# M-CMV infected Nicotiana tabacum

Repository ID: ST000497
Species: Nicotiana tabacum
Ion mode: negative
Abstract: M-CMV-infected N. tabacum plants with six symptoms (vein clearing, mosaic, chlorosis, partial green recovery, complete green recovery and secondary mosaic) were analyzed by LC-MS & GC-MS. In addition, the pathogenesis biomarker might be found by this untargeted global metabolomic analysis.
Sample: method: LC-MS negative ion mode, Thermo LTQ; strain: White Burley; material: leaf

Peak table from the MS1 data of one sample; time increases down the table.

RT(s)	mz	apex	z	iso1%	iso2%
99	379.3	1.0e3	-	-	-
99	110.1	1.3e3	-	-	-
100	192.9	4.1e3	-	-	-
100	370.2	1.9e3	-	-	-
100	291.2	1.4e3	-	-	-
100	367.1	4.0e3	1	27	-
100	358.3	1.6e3	-	-	-
100	418.9	1.1e3	-	-	-
100	231.0	1.1e3	-	-	-
100	356.0	7.5e2	-	-	-
101	222.1	1.7e3	-	-	-
101	424.0	1.6e3	-	-	-
101	228.2	1.1e3	-	-	-
101	416.5	9.3e2	-	-	-
101	154.1	4.1e3	-	-	-
101	266.2	2.4e3	-	-	-
101	352.1	2.1e3	-	-	-
101	267.1	1.8e3	-	-	-
101	206.3	1.6e3	-	-	-
101	377.2	1.1e3	-	-	-
102	301.1	5.9e3	-	-	-
102	369.2	3.5e3	-	-	-
102	645.0	8.8e2	-	-	-
102	344.1	8.0e2	-	-	-
102	384.1	2.2e3	-	-	-
102	571.2	1.3e3	-	-	-
102	434.3	1.1e3	-	-	-
102	304.3	9.9e2	-	-	-
102	385.1	9.5e2	-	-	-
103	146.0	4.6e3	-	-	-
103	529.3	4.2e3	1	42	-
103	367.2	3.7e3	1	33	-
103	433.2	1.8e3	-	-	-
103	361.3	1.3e3	-	-	-
103	244.3	1.2e3	-	-	-
103	590.7	1.1e3	-	-	-
103	292.5	1.0e3	-	-	-
103	216.1	9.1e2	-	-	-
103	373.2	2.2e3	1	25	-
103	393.0	1.1e3	-	-	-
103	366.2	9.7e2	-	-	-
104	355.0	3.3e3	-	-	-
104	328.1	3.1e3	-	-	-
104	174.2	8.0e2	-	-	-
104	666.4	2.9e3	1	36	14
104	356.0	2.6e3	-	-	-
104	351.1	1.8e3	-	-	-
104	190.1	1.7e3	-	-	-
104	350.5	7.4e2	-	-	-
105	201.1	2.8e3	-	-	-
105	217.1	2.1e3	-	-	-
105	358.3	1.7e3	-	-	-
105	430.6	1.3e3	-	-	-
105	246.0	9.7e2	-	-	-
105	260.5	8.0e2	-	-	-
105	431.5	7.4e2	-	-	-
105	464.2	3.1e3	-	-	-
105	243.1	2.3e3	-	-	-
105	293.1	2.0e3	-	-	-
105	250.3	1.8e3	-	-	-
105	257.2	1.6e3	-	-	-
105	515.3	9.5e2	1	42	-
105	333.2	8.8e2	-	-	-
105	741.1	8.5e2	-	-	-
105	344.7	8.2e2	-	-	-
105	415.3	7.6e2	-	-	-
105	525.0	7.6e2	-	-	-
106	187.1	5.1e3	-	-	-
106	230.9	4.9e3	-	-	-
106	560.4	1.1e3	-	-	-
106	403.2	1.1e3	-	-	-
106	435.3	8.7e2	-	-	-
106	339.2	3.2e3	1	21	-
106	337.1	8.6e2	-	-	-
107	254.5	3.0e3	-	-	-
107	263.2	3.0e3	-	-	-
107	278.9	2.2e3	1	28	-
107	447.3	2.1e3	-	-	-
107	306.6	1.4e3	-	-	-
107	263.1	2.1e3	-	-	-
107	264.1	1.0e3	-	-	-
107	379.2	8.8e2	-	-	-
108	262.2	1.1e3	-	-	-
108	398.3	1.0e3	-	-	-
108	346.1	1.4e3	-	-	-
108	86.3	1.3e3	-	-	-
109	317.3	4.0e3	-	-	-
109	258.2	4.0e3	1	28	-
109	250.4	2.2e3	-	-	-
109	279.2	1.3e3	-	-	-
109	361.3	1.2e3	1	35	-
109	375.0	1.0e3	1	25	-
109	314.1	9.9e2	-	-	-
109	291.2	7.4e2	-	-	-
110	504.2	4.3e3	1	41	-
110	313.1	7.4e2	-	-	-
110	428.6	8.4e2	-	-	-
110	360.2	8.4e2	-	-	-
111	287.1	5.4e3	1	17	-
111	429.2	3.3e3	1	27	-
111	385.2	1.9e3	1	42	-
111	348.9	8.9e2	-	-	-
111	387.1	1.1e3	-	-	-
111	226.1	8.1e2	-	-	-
112	319.3	9.2e2	-	-	-
112	381.2	3.2e3	-	-	-
112	299.2	1.1e3	-	-	-
112	292.8	7.7e2	-	-	-
113	433.2	3.5e3	1	29	-
113	311.2	3.2e3	1	18	-
113	285.0	2.7e3	-	-	-
113	232.1	1.8e3	-	-	-
113	377.2	8.4e2	-	-	-
113	275.1	8.1e2	-	-	-
113	155.0	5.3e3	-	-	-
113	504.3	4.3e3	1	27	-
113	440.7	7.6e2	-	-	-
114	345.1	3.4e3	-	-	-
114	405.2	1.0e3	-	-	-
114	346.1	3.4e3	1	36	-
114	399.1	2.8e3	-	-	-
114	230.0	2.1e3	-	-	-
114	290.0	1.5e3	-	-	-
114	338.3	9.3e2	-	-	-
114	303.2	9.0e2	-	-	-
114	341.4	8.9e2	-	-	-
114	234.0	8.3e2	-	-	-
115	315.1	5.2e3	1	21	-
115	279.0	3.8e3	1	16	-
115	254.3	3.0e3	-	-	-
115	342.2	2.0e3	-	-	-
115	240.1	1.7e3	-	-	-
115	233.2	1.6e3	-	-	-
115	333.1	1.6e3	-	-	-
115	452.2	1.6e3	1	29	-
115	229.1	1.5e3	-	-	-
115	383.2	1.4e3	-	-	-
115	382.2	1.4e3	-	-	-
115	244.1	1.3e3	-	-	-
115	385.2	1.3e3	-	-	-
115	555.5	1.2e3	1	40	22
115	239.0	1.2e3	-	-	-
115	384.3	1.1e3	-	-	-
115	218.0	1.1e3	-	-	-
115	554.5	9.0e2	-	-	-
115	344.2	8.6e2	-	-	-
115	365.2	8.5e2	-	-	-
115	509.2	8.2e2	-	-	-
115	352.2	8.2e2	-	-	-
115	304.1	7.4e2	-	-	-
115	231.0	1.3e3	-	-	-
115	289.1	1.3e3	-	-	-
115	444.2	1.0e3	-	-	-
115	332.1	8.3e2	-	-	-
115	323.1	7.8e2	-	-	-
116	307.2	3.3e3	1	22	-
116	487.3	8.9e2	-	-	-
116	447.3	7.3e2	-	-	-
116	270.2	3.5e3	-	-	-
116	373.2	1.8e3	-	-	-
116	358.2	1.7e3	-	-	-
116	247.2	1.5e3	-	-	-
116	329.1	1.2e3	-	-	-
116	235.0	1.1e3	-	-	-
116	306.4	1.1e3	-	-	-
116	435.1	9.5e2	-	-	-
117	399.0	3.8e3	-	-	-
117	236.1	3.6e3	-	-	-
117	248.1	3.0e3	-	-	-
117	222.1	2.7e3	-	-	-
117	635.4	2.2e3	-	-	-
117	369.2	1.4e3	-	-	-
117	532.3	1.4e3	1	49	20
117	210.0	1.2e3	-	-	-
117	351.2	1.0e3	-	-	-
117	428.2	7.8e2	-	-	-
117	457.3	7.4e2	-	-	-
117	551.2	2.9e3	1	21	-
117	176.1	2.5e3	-	-	-
117	449.2	2.2e3	-	-	-
117	223.9	1.4e3	-	-	-
117	260.1	1.1e3	-	-	-
117	414.4	1.0e3	1	34	-
118	208.1	1.9e3	-	-	-
118	421.0	1.8e3	-	-	-
118	343.1	1.1e3	-	-	-
118	437.3	9.0e2	-	-	-
119	98.2	4.7e3	-	-	-
119	251.0	1.8e3	-	-	-
119	516.4	1.2e3	-	-	-
119	335.2	8.2e2	-	-	-
119	523.2	7.4e2	-	-	-
119	266.1	3.2e3	-	-	-
119	265.0	2.5e3	-	-	-
119	257.1	1.5e3	-	-	-
119	359.2	1.4e3	-	-	-
119	419.2	1.1e3	1	35	-
119	447.1	9.6e2	-	-	-
119	331.1	8.7e2	-	-	-
119	477.2	7.3e2	-	-	-
